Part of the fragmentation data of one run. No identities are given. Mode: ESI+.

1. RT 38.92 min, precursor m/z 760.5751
peak 183.9883 100; peak 281.0384 7; peak 283.0023 3; peak 429.1841 3; peak 430.1538 2;
peak 431.2682 2; peak 496.5621 2; peak 503.0662 3; peak 504.2279 5; peak 505.1581 5;
peak 522.3606 46; peak 547.4041 4; peak 575.6691 5; peak 606.5394 3; peak 619.5749 6;
peak 697.5538 2; peak 742.5078 25; peak 743.4965 4

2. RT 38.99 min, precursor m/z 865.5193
peak 114.0505 3; peak 144.9966 3; peak 163.1080 5; peak 173.1354 3; peak 183.1347 7;
peak 184.0703 9; peak 207.9919 5; peak 219.1706 100; peak 282.1037 10; peak 366.1595 13;
peak 433.0662 3; peak 516.1787 3; peak 568.3468 3; peak 597.3130 3; peak 673.3188 3;
peak 761.2408 4

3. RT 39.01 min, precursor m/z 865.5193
peak 219.1369 62; peak 560.4503 22; peak 584.4058 51; peak 596.3765 21; peak 606.4098 16;
peak 690.4933 77; peak 718.6846 22; peak 746.5991 41; peak 778.6144 16; peak 780.5872 61;
peak 802.5706 100; peak 805.2856 32; peak 806.7374 59; peak 819.3964 15; peak 820.8021 15;
peak 847.6543 61; peak 848.5902 16; peak 856.8796 33

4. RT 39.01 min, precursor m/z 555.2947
peak 387.1087 18; peak 443.1701 100; peak 499.2318 36; peak 555.2920 1

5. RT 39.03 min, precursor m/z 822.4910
peak 184.0705 6; peak 219.1709 9; peak 343.1576 1; peak 386.1628 48; peak 604.3265 46;
peak 639.4877 2; peak 822.4902 100

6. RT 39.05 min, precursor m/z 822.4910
peak 386.1435 35; peak 604.3601 100; peak 763.5850 6; peak 804.7036 2

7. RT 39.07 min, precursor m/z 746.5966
peak 184.0114 100; peak 184.9325 3; peak 390.2723 2; peak 442.4622 1; peak 547.4019 7;
peak 561.6189 3; peak 604.3658 2; peak 605.5330 14; peak 606.2811 2; peak 631.6277 2;
peak 659.3624 2; peak 661.3505 4; peak 672.7969 2; peak 686.4879 3; peak 687.6069 2;
peak 702.2836 4; peak 728.6492 17; peak 729.4681 10

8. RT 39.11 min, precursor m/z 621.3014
peak 213.2057 1; peak 215.1267 3; peak 241.1737 7; peak 243.1840 2; peak 271.2210 13;
peak 279.1089 5; peak 335.1964 18; peak 377.1548 1; peak 433.2245 8; peak 453.1727 3;
peak 509.2459 35; peak 565.2969 100

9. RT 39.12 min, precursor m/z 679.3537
peak 184.0312 12; peak 247.2859 7; peak 314.0680 9; peak 410.7886 6; peak 536.3712 7;
peak 579.1116 7; peak 590.1062 6; peak 602.7069 6; peak 616.7498 6; peak 619.5825 19;
peak 621.3265 15; peak 635.6506 15; peak 637.3969 7; peak 646.3421 6; peak 660.9157 29;
peak 661.5906 100; peak 662.5616 77; peak 665.7001 11

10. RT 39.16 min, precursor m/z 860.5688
peak 492.4264 11; peak 642.3667 12; peak 653.6410 18; peak 657.5192 14; peak 674.5614 14;
peak 675.8167 43; peak 701.6195 11; peak 746.4484 15; peak 773.6046 100; peak 774.7196 14;
peak 775.5594 17; peak 801.6388 27; peak 802.7054 13; peak 824.7637 13; peak 833.0312 19;
peak 841.8068 11; peak 842.8284 26; peak 843.7341 16

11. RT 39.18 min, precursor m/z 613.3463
peak 221.2373 23; peak 355.1211 63; peak 356.1499 66; peak 357.1488 65; peak 358.0744 77;
peak 457.1896 39; peak 489.3107 21; peak 492.1706 22; peak 525.3455 21; peak 539.4641 39;
peak 550.0433 36; peak 552.4722 43; peak 553.4639 56; peak 568.6188 30; peak 570.3139 29;
peak 595.6815 100; peak 596.5543 21; peak 605.0344 40

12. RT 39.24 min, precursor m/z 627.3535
peak 91.0532 10; peak 95.0843 4; peak 105.0678 6; peak 117.0681 100; peak 176.0388 3;
peak 235.0161 3; peak 281.1009 3; peak 304.9389 7; peak 313.2006 4; peak 339.1519 4;
peak 353.0431 5; peak 366.8792 7; peak 443.1509 4; peak 450.9704 35; peak 469.0699 3;
peak 515.2319 7; peak 540.8816 6

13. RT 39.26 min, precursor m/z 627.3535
peak 193.1571 6; peak 221.2780 17; peak 297.2689 19; peak 309.2381 15; peak 325.2065 10;
peak 341.3496 57; peak 371.4561 8; peak 372.2497 6; peak 395.1775 8; peak 429.2902 58;
peak 505.3465 100; peak 542.1509 11; peak 569.2115 8; peak 581.4127 6; peak 582.8358 7;
peak 609.5557 17; peak 610.6207 9; peak 618.4007 23

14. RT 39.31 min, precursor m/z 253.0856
peak 95.0845 11; peak 98.9829 6; peak 108.9249 71; peak 109.0996 10; peak 116.9663 52;
peak 123.1147 7; peak 126.9350 12; peak 132.9608 26; peak 150.9532 16; peak 150.9710 8;
peak 168.9815 100; peak 192.9996 11; peak 195.0329 34; peak 196.1657 6; peak 197.1139 8;
peak 229.9198 64; peak 235.2004 8; peak 239.9153 17

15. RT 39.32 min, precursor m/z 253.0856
peak 59.0635 18; peak 121.1584 2; peak 128.9823 3; peak 137.1465 2; peak 151.0816 5;
peak 165.2120 3; peak 168.9971 8; peak 177.0063 5; peak 179.1064 4; peak 183.1778 3;
peak 192.9025 28; peak 194.9924 100; peak 209.1342 5; peak 210.9478 81; peak 217.2067 17;
peak 221.2714 2; peak 235.2348 70; peak 236.1097 6

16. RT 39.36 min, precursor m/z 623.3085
peak 241.1448 4; peak 271.1805 4; peak 272.2828 6; peak 273.2289 4; peak 279.0182 4;
peak 335.2448 5; peak 336.2030 11; peak 337.1938 7; peak 434.1325 8; peak 435.2242 11;
peak 454.0011 4; peak 510.2306 9; peak 511.1882 23; peak 565.2867 4; peak 566.2457 25;
peak 567.2686 100; peak 568.0026 4; peak 605.4698 5

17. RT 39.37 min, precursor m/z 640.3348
peak 114.0871 23; peak 176.8893 22; peak 231.1555 24; peak 282.7709 24; peak 283.2616 44;
peak 361.2677 100; peak 412.0513 25; peak 475.1849 30; peak 509.1645 24; peak 579.1273 23;
peak 584.2439 76; peak 617.3575 25

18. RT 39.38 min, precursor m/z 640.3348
peak 280.2261 60; peak 361.3533 17; peak 390.1018 20; peak 470.3224 15; peak 481.4665 15;
peak 496.2101 18; peak 551.9823 16; peak 555.0812 20; peak 580.0856 21; peak 582.1052 22;
peak 584.2606 100; peak 584.9144 23; peak 587.5784 19; peak 597.1113 19; peak 598.1522 20;
peak 622.1190 38; peak 623.1735 74; peak 630.1470 15

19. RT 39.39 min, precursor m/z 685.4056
peak 149.0425 10; peak 184.0706 100; peak 185.0741 13; peak 221.0808 12; peak 222.0811 4;
peak 225.0388 6; peak 266.9868 4; peak 285.0049 5; peak 299.0569 3; peak 341.0124 12;
peak 342.0134 11; peak 355.0645 9; peak 356.0672 8; peak 359.0230 15; peak 360.0237 14;
peak 401.9837 4; peak 430.0833 4; peak 669.1873 11

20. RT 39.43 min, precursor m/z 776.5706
peak 184.0698 62; peak 185.0499 9; peak 396.1840 6; peak 413.2224 4; peak 480.4909 5;
peak 508.2615 4; peak 512.4838 4; peak 591.7169 14; peak 621.5618 4; peak 635.4402 11;
peak 691.3550 9; peak 692.0187 4; peak 720.5105 5; peak 733.5504 8; peak 742.7163 6;
peak 744.5327 6; peak 750.9841 6; peak 758.6036 100

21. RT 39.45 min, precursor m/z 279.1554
peak 149.0107 21; peak 163.1293 3; peak 167.0236 25; peak 169.0656 3; peak 181.0481 3;
peak 205.0760 100; peak 219.1248 5; peak 221.2782 5; peak 223.1337 6; peak 226.9592 3;
peak 233.2959 3; peak 235.2147 3; peak 236.1506 5; peak 237.1973 3; peak 243.2690 3;
peak 251.2308 5; peak 261.2676 19; peak 262.2191 7

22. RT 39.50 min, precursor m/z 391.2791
peak 71.0690 8; peak 113.0695 29; peak 148.9637 76; peak 167.0171 17; peak 251.0382 2;
peak 258.8667 2; peak 260.2943 5; peak 261.1048 20; peak 279.1114 100; peak 280.0205 1;
peak 331.3327 1; peak 373.3859 6; peak 374.3292 2

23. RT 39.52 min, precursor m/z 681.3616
peak 379.2460 8; peak 437.5144 11; peak 465.4354 14; peak 467.4786 8; peak 487.0722 15;
peak 493.5105 8; peak 551.4993 8; peak 584.0403 12; peak 604.6995 10; peak 605.6735 7;
peak 621.5248 65; peak 627.0389 8; peak 637.3333 23; peak 646.3444 22; peak 649.2601 22;
peak 663.2974 100; peak 664.3554 41; peak 665.2417 11

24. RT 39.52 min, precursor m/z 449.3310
peak 95.0835 28; peak 109.0746 37; peak 123.0826 22; peak 141.0043 15; peak 152.1756 17;
peak 158.8223 19; peak 202.2431 18; peak 221.2493 18; peak 241.8936 16; peak 260.9899 30;
peak 320.8484 21; peak 337.0191 25; peak 356.1690 21; peak 393.0803 26; peak 409.7794 100

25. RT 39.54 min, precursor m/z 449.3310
peak 219.0646 7; peak 243.0104 7; peak 273.2484 8; peak 291.1308 10; peak 295.0451 8;
peak 364.1886 8; peak 373.0491 7; peak 375.3346 9; peak 379.2319 9; peak 389.2604 32;
peak 391.0106 12; peak 393.1093 100; peak 402.9460 7; peak 405.8355 9; peak 407.0790 11;
peak 421.1971 10; peak 431.2070 81; peak 433.1140 18

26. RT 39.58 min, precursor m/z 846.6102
peak 184.0508 6; peak 510.4828 5; peak 518.2903 6; peak 531.5458 6; peak 562.2365 8;
peak 564.2151 15; peak 605.5012 9; peak 612.1647 6; peak 628.3215 9; peak 640.4237 5;
peak 661.6986 100; peak 726.4935 12; peak 745.4791 12; peak 759.5609 10; peak 761.4824 13;
peak 787.5282 45; peak 828.6273 46; peak 829.4603 23

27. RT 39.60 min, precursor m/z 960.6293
peak 377.0814 19; peak 492.4811 18; peak 581.2599 19; peak 710.3258 16; peak 721.6973 27;
peak 726.3191 21; peak 790.3535 16; peak 818.5317 28; peak 825.1814 17; peak 852.7792 18;
peak 856.6124 23; peak 859.3682 17; peak 875.3796 19; peak 885.7001 22; peak 886.4397 21;
peak 902.7959 33; peak 942.5977 77; peak 943.6947 100

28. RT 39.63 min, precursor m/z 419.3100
peak 113.0342 2; peak 127.0797 53; peak 141.0835 3; peak 148.9490 6; peak 167.0340 1;
peak 261.0621 6; peak 275.0608 100; peak 279.1549 1; peak 289.0797 10; peak 293.1173 40;
peak 307.1670 2; peak 401.2704 4; peak 402.3151 1

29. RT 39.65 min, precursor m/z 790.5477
peak 184.0623 21; peak 341.2104 5; peak 362.1346 6; peak 407.2440 6; peak 453.1318 4;
peak 461.1742 5; peak 480.4020 5; peak 547.1580 10; peak 551.6215 7; peak 591.5189 14;
peak 605.4863 100; peak 606.9873 4; peak 731.6846 23; peak 734.3365 5; peak 747.6675 15;
peak 758.5852 4; peak 772.5380 23; peak 773.6210 20

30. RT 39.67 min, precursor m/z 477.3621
peak 215.0920 7; peak 238.0605 12; peak 317.9552 9; peak 370.3531 7; peak 391.9492 10;
peak 403.1776 7; peak 404.7478 6; peak 414.3747 7; peak 415.3500 8; peak 417.1833 39;
peak 419.2176 13; peak 431.6919 10; peak 433.2252 7; peak 447.5272 6; peak 459.5023 40;
peak 460.2707 100; peak 466.1961 6; peak 468.8898 12

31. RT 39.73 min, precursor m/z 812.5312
peak 183.9786 10; peak 207.8909 77; peak 528.2941 5; peak 605.6277 87; peak 627.5950 68;
peak 630.2223 8; peak 645.8749 12; peak 671.7682 7; peak 714.5951 43; peak 725.5630 100;
peak 727.5734 7; peak 753.5077 24; peak 756.4126 20; peak 768.6146 6; peak 794.4962 27;
peak 795.6353 24; peak 800.2726 17; peak 803.7858 7

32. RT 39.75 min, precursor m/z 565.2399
peak 104.1054 11; peak 159.0779 16; peak 193.0387 8; peak 213.1598 10; peak 215.1397 42;
peak 223.0482 79; peak 241.0591 12; peak 243.1702 11; peak 271.2013 62; peak 279.1102 89;
peak 297.1205 10; peak 335.1723 28; peak 377.0861 17; peak 397.0545 12; peak 424.3822 8;
peak 453.1161 60; peak 509.1772 100; peak 565.2380 65

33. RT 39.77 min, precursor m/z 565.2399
peak 241.1945 3; peak 271.1765 5; peak 279.0951 6; peak 335.2420 13; peak 370.9914 19;
peak 424.3982 4; peak 453.0792 7; peak 481.0245 2; peak 504.5800 3; peak 505.3752 2;
peak 506.3617 3; peak 507.3159 3; peak 509.1824 100; peak 523.4529 2; peak 546.5930 8;
peak 547.4843 29; peak 548.3234 12; peak 556.9811 4

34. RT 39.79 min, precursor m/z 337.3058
peak 97.0928 46; peak 111.0854 30; peak 121.0893 37; peak 123.0757 19; peak 133.0486 16;
peak 135.1264 17; peak 147.1113 23; peak 149.1429 21; peak 151.1283 22; peak 161.1436 25;
peak 163.1724 29; peak 165.1077 26; peak 179.1554 22; peak 245.1862 46; peak 247.2682 38;
peak 263.3301 43; peak 265.2458 45; peak 319.2158 100

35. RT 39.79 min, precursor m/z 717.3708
peak 133.0843 2; peak 161.0933 4; peak 163.1092 14; peak 177.0882 7; peak 179.1038 6;
peak 184.0703 32; peak 185.0749 2; peak 217.1552 25; peak 219.1709 100; peak 220.0918 3;
peak 263.0984 3; peak 306.1018 2; peak 339.2833 1; peak 340.2827 2; peak 482.1855 6

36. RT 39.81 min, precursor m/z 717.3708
peak 179.1623 15; peak 184.0838 38; peak 217.1530 71; peak 219.2446 42; peak 433.2849 16;
peak 479.2256 13; peak 481.5612 14; peak 482.3186 95; peak 484.3357 36; peak 503.3164 35;
peak 522.3363 39; peak 576.5305 39; peak 644.3085 74; peak 657.0900 18; peak 661.2993 13;
peak 698.7264 34; peak 699.3440 76; peak 700.2571 100

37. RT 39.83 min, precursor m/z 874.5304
peak 592.2522 6; peak 682.6050 5; peak 689.8313 100; peak 733.7247 6; peak 756.3624 5;
peak 763.4095 6; peak 786.9338 7; peak 787.5858 17; peak 789.3616 10; peak 793.3744 9;
peak 814.5238 6; peak 815.4243 8; peak 816.4510 14; peak 830.4716 10; peak 838.7484 6;
peak 845.0817 7; peak 856.6564 21; peak 857.6837 6

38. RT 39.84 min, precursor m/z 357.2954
peak 115.0375 22; peak 118.0847 5; peak 209.9117 5; peak 227.9219 80; peak 237.9170 17;
peak 258.8040 3; peak 265.9362 3; peak 267.9639 27; peak 276.8114 14; peak 279.9540 6;
peak 286.8082 7; peak 287.0045 8; peak 298.8436 4; peak 316.8535 100; peak 317.8554 4;
peak 326.8492 22; peak 338.3369 9; peak 339.3399 54

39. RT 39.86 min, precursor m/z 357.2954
peak 114.9927 35; peak 133.0434 14; peak 202.9845 3; peak 227.2010 13; peak 241.1641 4;
peak 245.1769 100; peak 247.1859 4; peak 257.2531 3; peak 297.1748 3; peak 299.2567 3;
peak 311.2047 4; peak 313.2011 4; peak 319.3418 4; peak 321.2089 3; peak 339.2837 86;
peak 340.1288 10; peak 341.1966 3; peak 348.7021 3

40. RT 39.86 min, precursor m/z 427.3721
peak 98.8539 2; peak 101.0582 51; peak 111.0423 100; peak 129.0526 66; peak 147.0622 7;
peak 152.8696 2; peak 172.8060 3; peak 194.9916 3; peak 196.9688 3; peak 210.9869 3;
peak 228.9973 5; peak 240.0214 2; peak 263.0540 5; peak 265.0693 9; peak 269.2055 7;
peak 279.0847 6; peak 281.0662 4; peak 347.1425 3

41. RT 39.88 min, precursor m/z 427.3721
peak 111.0765 3; peak 129.0010 14; peak 141.0878 5; peak 226.2523 1; peak 251.2188 1;
peak 269.1761 100; peak 287.3156 24; peak 313.3771 1; peak 315.3178 2; peak 329.1990 2;
peak 339.1208 1; peak 367.2169 3; peak 369.2120 2; peak 391.3001 1; peak 409.3315 7;
peak 410.3351 4

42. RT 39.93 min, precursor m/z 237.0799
peak 116.9664 100; peak 134.9766 11; peak 152.9869 3; peak 195.0330 83; peak 227.9219 1;
peak 237.0786 4

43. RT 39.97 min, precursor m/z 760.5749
peak 183.9714 100; peak 280.9601 4; peak 282.0710 2; peak 283.0282 2; peak 422.2010 2;
peak 430.1043 3; peak 431.0887 2; peak 478.3870 5; peak 496.3940 6; peak 504.2316 5;
peak 505.0759 4; peak 522.3464 36; peak 547.5271 2; peak 575.6460 6; peak 606.5577 4;
peak 619.5338 14; peak 742.5790 32; peak 743.5216 6

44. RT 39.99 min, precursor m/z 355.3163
peak 95.0840 14; peak 103.0740 69; peak 104.0773 26; peak 106.8704 5; peak 109.0998 14;
peak 113.0584 17; peak 123.1156 8; peak 128.9522 8; peak 138.1454 4; peak 189.8889 4;
peak 199.0697 8; peak 217.9581 4; peak 266.9955 14; peak 285.0057 100; peak 285.2738 5;
peak 286.0047 17; peak 337.2128 5; peak 338.3399 6

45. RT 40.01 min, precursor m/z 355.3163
peak 103.1423 10; peak 113.1101 18; peak 131.0484 15; peak 137.0354 4; peak 176.1124 16;
peak 199.0838 6; peak 255.2105 10; peak 263.2520 9; peak 265.2969 6; peak 267.1948 31;
peak 283.2197 5; peak 285.2966 10; peak 295.1643 11; peak 297.0999 5; peak 299.1772 14;
peak 311.2058 4; peak 337.3219 100; peak 338.3444 18

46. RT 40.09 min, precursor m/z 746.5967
peak 183.9629 100; peak 265.1032 3; peak 357.3044 1; peak 547.4235 9; peak 561.4240 2;
peak 592.2706 3; peak 605.4774 14; peak 649.6694 2; peak 661.0607 2; peak 686.3756 3;
peak 687.4227 3; peak 688.4771 3; peak 703.3231 2; peak 710.6650 2; peak 714.3705 2;
peak 728.3300 7; peak 729.6002 9; peak 746.6011 13

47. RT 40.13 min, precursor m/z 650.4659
peak 165.9646 4; peak 183.9985 100; peak 301.8490 4; peak 308.3380 5; peak 352.1142 5;
peak 478.4608 9; peak 526.6190 4; peak 537.2894 4; peak 549.0663 3; peak 570.0095 6;
peak 577.0831 3; peak 590.8542 10; peak 608.5205 5; peak 628.2716 3; peak 632.4727 10;
peak 633.1013 4; peak 638.1544 5; peak 642.3611 6

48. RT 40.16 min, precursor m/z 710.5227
peak 184.0034 100; peak 184.8698 3; peak 347.3755 1; peak 439.3893 2; peak 452.8832 2;
peak 495.1944 1; peak 575.5051 2; peak 612.5945 3; peak 625.0917 3; peak 647.9529 1;
peak 649.8755 2; peak 650.5217 3; peak 666.7279 2; peak 673.8354 2; peak 683.3536 27;
peak 691.8101 2; peak 692.6531 6; peak 693.3987 7

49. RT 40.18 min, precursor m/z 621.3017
peak 271.1802 1; peak 321.0695 1; peak 335.2115 2; peak 363.1812 1; peak 377.1108 4;
peak 433.2336 2; peak 453.1521 2; peak 509.2316 15; peak 565.2638 100; peak 565.9000 4;
peak 591.3367 3

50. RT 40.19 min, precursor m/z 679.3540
peak 184.1024 24; peak 185.0524 9; peak 258.1167 10; peak 337.1279 8; peak 507.5878 8;
peak 557.6026 11; peak 561.4500 8; peak 574.5732 10; peak 618.5184 15; peak 633.4688 15;
peak 635.0477 12; peak 637.2489 9; peak 643.7809 15; peak 644.7417 11; peak 656.5508 8;
peak 660.4867 36; peak 661.5201 100; peak 662.5355 95

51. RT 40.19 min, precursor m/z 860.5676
peak 184.0702 73; peak 185.0749 7; peak 207.9959 8; peak 250.9590 5; peak 252.2649 25;
peak 264.2645 100; peak 272.2545 5; peak 369.2126 4; peak 413.7228 4; peak 518.4858 14;
peak 520.5009 9; peak 536.4951 6; peak 565.2103 4; peak 679.2457 8; peak 691.9926 4;
peak 704.5574 4; peak 773.4991 23; peak 810.6646 4

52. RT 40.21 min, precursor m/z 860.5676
peak 184.0157 10; peak 240.1418 10; peak 518.5687 37; peak 536.5690 100; peak 675.6255 49;
peak 698.7153 8; peak 741.4113 11; peak 756.2783 9; peak 773.5898 93; peak 797.2054 9;
peak 797.8243 9; peak 801.5245 15; peak 802.5037 10; peak 825.2672 13; peak 832.9119 13;
peak 842.4359 43; peak 843.3184 40; peak 844.2159 8

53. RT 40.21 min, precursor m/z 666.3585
peak 117.0082 13; peak 147.1144 7; peak 184.0706 43; peak 215.1403 7; peak 223.0473 26;
peak 241.0599 4; peak 244.9933 4; peak 271.2017 12; peak 279.1098 23; peak 311.2881 8;
peak 377.0870 8; peak 433.1470 43; peak 453.1161 22; peak 478.7339 4; peak 509.1771 52;
peak 565.2382 12; peak 621.2997 100; peak 637.1787 9

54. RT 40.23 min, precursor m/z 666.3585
peak 251.1148 1; peak 484.5895 1; peak 526.1618 2; peak 606.5676 2; peak 621.3419 100;
peak 622.1823 2; peak 631.1578 3; peak 637.5034 1; peak 647.4499 1; peak 649.5045 3;
peak 657.5024 3

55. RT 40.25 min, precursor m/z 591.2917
peak 359.2625 5; peak 395.2675 5; peak 415.1888 5; peak 423.1453 11; peak 453.2617 9;
peak 479.2345 9; peak 506.2936 7; peak 509.3502 8; peak 531.4965 5; peak 533.4821 7;
peak 535.2701 100; peak 536.2327 14; peak 546.8137 7; peak 555.1675 7; peak 572.4769 21;
peak 573.4431 66; peak 574.4860 61; peak 582.8478 8

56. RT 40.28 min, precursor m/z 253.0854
peak 95.0841 9; peak 108.9249 67; peak 109.0997 10; peak 116.9663 45; peak 123.1152 9;
peak 126.9352 17; peak 132.9611 25; peak 138.9909 5; peak 150.9529 12; peak 168.9814 100;
peak 192.9996 14; peak 195.0326 37; peak 196.1675 8; peak 211.0254 7; peak 229.9202 42;
peak 235.1638 7; peak 235.2002 5; peak 239.9148 13

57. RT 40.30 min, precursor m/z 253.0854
peak 59.0825 18; peak 113.0875 2; peak 137.1389 3; peak 151.0369 5; peak 155.0362 4;
peak 168.9759 5; peak 175.0141 4; peak 177.0349 3; peak 192.9315 38; peak 194.9754 100;
peak 196.1683 5; peak 197.1806 9; peak 207.1257 15; peak 210.9576 72; peak 217.1574 18;
peak 221.1116 4; peak 234.0735 4; peak 235.1291 62

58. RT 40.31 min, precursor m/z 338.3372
peak 95.0842 38; peak 97.0998 46; peak 100.0742 11; peak 107.0840 12; peak 109.0995 32;
peak 111.0789 14; peak 111.1152 24; peak 114.0897 18; peak 121.0993 26; peak 123.1151 17;
peak 128.1049 16; peak 135.1147 35; peak 142.1206 13; peak 149.1302 22; peak 163.1454 14;
peak 304.3034 73; peak 322.3136 71; peak 338.3368 100

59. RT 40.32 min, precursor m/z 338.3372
peak 83.0566 2; peak 135.1015 3; peak 137.0630 3; peak 177.1700 2; peak 192.1716 2;
peak 199.2045 2; peak 227.2763 3; peak 241.2257 2; peak 247.2081 5; peak 255.2410 3;
peak 265.2585 5; peak 269.2079 3; peak 283.2959 4; peak 297.3493 2; peak 304.2914 45;
peak 321.2764 21; peak 322.2754 100; peak 322.9463 4

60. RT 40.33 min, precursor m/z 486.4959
peak 91.0530 2; peak 212.2338 2; peak 240.2648 2; peak 394.4342 11; peak 395.4381 2;
peak 486.4951 100

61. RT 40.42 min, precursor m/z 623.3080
peak 322.0471 2; peak 337.2252 4; peak 376.9785 3; peak 378.0977 5; peak 379.1270 4;
peak 433.2781 1; peak 434.2859 2; peak 453.1860 1; peak 454.1512 2; peak 455.1351 3;
peak 510.2084 6; peak 511.2031 13; peak 537.4767 1; peak 566.2509 22; peak 567.2466 100;
peak 568.0825 1; peak 593.4102 2; peak 605.2726 2

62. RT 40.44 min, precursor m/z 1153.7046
peak 603.6404 9; peak 609.5210 19; peak 621.2178 14; peak 622.3871 13; peak 782.6718 17;
peak 806.9706 13; peak 837.4901 29; peak 843.5455 8; peak 943.9189 21; peak 1067.4084 25;
peak 1068.5599 100; peak 1095.9266 22; peak 1107.9292 5; peak 1109.9460 28; peak 1110.6779 17;
peak 1132.8151 31; peak 1135.7736 23; peak 1149.3104 8

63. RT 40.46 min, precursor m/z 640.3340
peak 207.0672 20; peak 311.2990 51; peak 312.3714 17; peak 405.2475 29; peak 452.3670 25;
peak 516.5242 22; peak 519.3160 25; peak 524.8121 17; peak 525.4653 21; peak 555.0725 34;
peak 580.4048 17; peak 583.5947 23; peak 584.3715 100; peak 595.7175 26; peak 605.5012 21;
peak 622.0737 55; peak 622.9177 43; peak 623.7164 100

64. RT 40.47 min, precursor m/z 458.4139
peak 98.0951 6; peak 116.1053 11; peak 156.1358 7; peak 174.1461 100; peak 192.1563 1;
peak 325.3052 57; peak 440.4037 2; peak 458.4133 90

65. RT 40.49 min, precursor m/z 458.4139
peak 156.1693 2; peak 174.0661 35; peak 243.0216 1; peak 268.1529 1; peak 315.1393 1;
peak 325.2526 73; peak 326.3207 3; peak 339.3880 1; peak 372.9955 2; peak 398.2439 1;
peak 414.1720 1; peak 416.3795 1; peak 431.0285 1; peak 440.3308 11; peak 441.3701 14;
peak 449.8332 2; peak 458.4086 100

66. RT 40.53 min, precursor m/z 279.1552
peak 142.9730 2; peak 149.0160 24; peak 151.1077 4; peak 163.1919 5; peak 166.9822 22;
peak 177.0880 3; peak 178.9607 4; peak 195.1759 3; peak 205.0459 100; peak 218.9503 13;
peak 220.0118 8; peak 221.2540 2; peak 223.1945 8; peak 237.1148 4; peak 238.0894 3;
peak 243.2598 2; peak 251.2343 10; peak 261.2034 45

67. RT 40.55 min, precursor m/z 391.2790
peak 113.0817 28; peak 148.9539 81; peak 166.9798 17; peak 251.1089 1; peak 260.9937 22;
peak 278.2245 3; peak 279.1264 100; peak 355.3569 1; peak 373.3171 3

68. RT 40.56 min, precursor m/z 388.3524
peak 95.0842 1; peak 105.0684 30; peak 109.0998 1; peak 122.0946 57; peak 133.0838 1;
peak 284.2909 1; peak 388.3516 100

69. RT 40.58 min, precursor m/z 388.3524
peak 105.0255 46; peak 122.0401 100; peak 251.0324 2; peak 267.2555 2; peak 344.3516 2;
peak 353.1150 2; peak 370.2362 11; peak 371.1475 47; peak 371.8435 3

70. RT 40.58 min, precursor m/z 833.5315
peak 177.8308 4; peak 184.0704 100; peak 185.0741 11; peak 207.9980 4; peak 212.9950 4;
peak 217.1205 4; peak 317.3568 4; peak 333.0991 4; peak 713.1501 4; peak 746.4695 33

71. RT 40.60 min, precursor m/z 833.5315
peak 184.1380 12; peak 280.9494 9; peak 355.1341 14; peak 356.0012 31; peak 396.2185 10;
peak 571.3821 7; peak 746.3372 89; peak 747.3527 7; peak 759.5947 15; peak 770.4119 22;
peak 773.5251 19; peak 774.5051 17; peak 777.4958 9; peak 789.2642 12; peak 814.9358 8;
peak 815.6541 57; peak 816.3807 21; peak 833.5280 100

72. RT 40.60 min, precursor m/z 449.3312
peak 103.9172 11; peak 119.9277 11; peak 155.9326 12; peak 280.0366 11; peak 303.2736 13;
peak 321.9552 14; peak 329.3685 13; peak 358.8929 20; peak 360.8911 15; peak 393.0827 27;
peak 409.7807 100

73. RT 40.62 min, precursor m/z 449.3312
peak 153.0865 12; peak 167.1211 7; peak 243.0049 8; peak 253.1926 6; peak 255.1689 6;
peak 284.9976 6; peak 302.2688 7; peak 333.1518 5; peak 335.0516 6; peak 355.3502 14;
peak 389.1701 26; peak 391.3583 9; peak 393.0674 54; peak 408.0560 9; peak 413.2727 9;
peak 431.2669 100; peak 432.1878 31; peak 434.9467 8

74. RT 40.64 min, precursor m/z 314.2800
peak 156.0102 13; peak 190.2168 6; peak 198.0852 9; peak 201.8403 11; peak 205.0543 7;
peak 222.1341 13; peak 235.1586 9; peak 239.0538 19; peak 254.2144 10; peak 255.0583 7;
peak 256.0224 20; peak 258.2395 13; peak 260.1310 13; peak 279.1750 19; peak 280.0471 13;
peak 282.2907 12; peak 296.2279 70; peak 297.2176 100

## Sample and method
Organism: Homo sapiens
Acquired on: LTQ Orbitrap Velos
Sample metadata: strain: Calu-3; treatment: pandemic H1N1 influenza virus (Cal04); material: cultured lung cells, lipid extract; time: 48 h; extract: MPLEx chloroform/methanol, organic phase (lipids); method: lipidomics LC-MS/MS, positive mode, C18 column, LTQ Orbitrap Velos
Title: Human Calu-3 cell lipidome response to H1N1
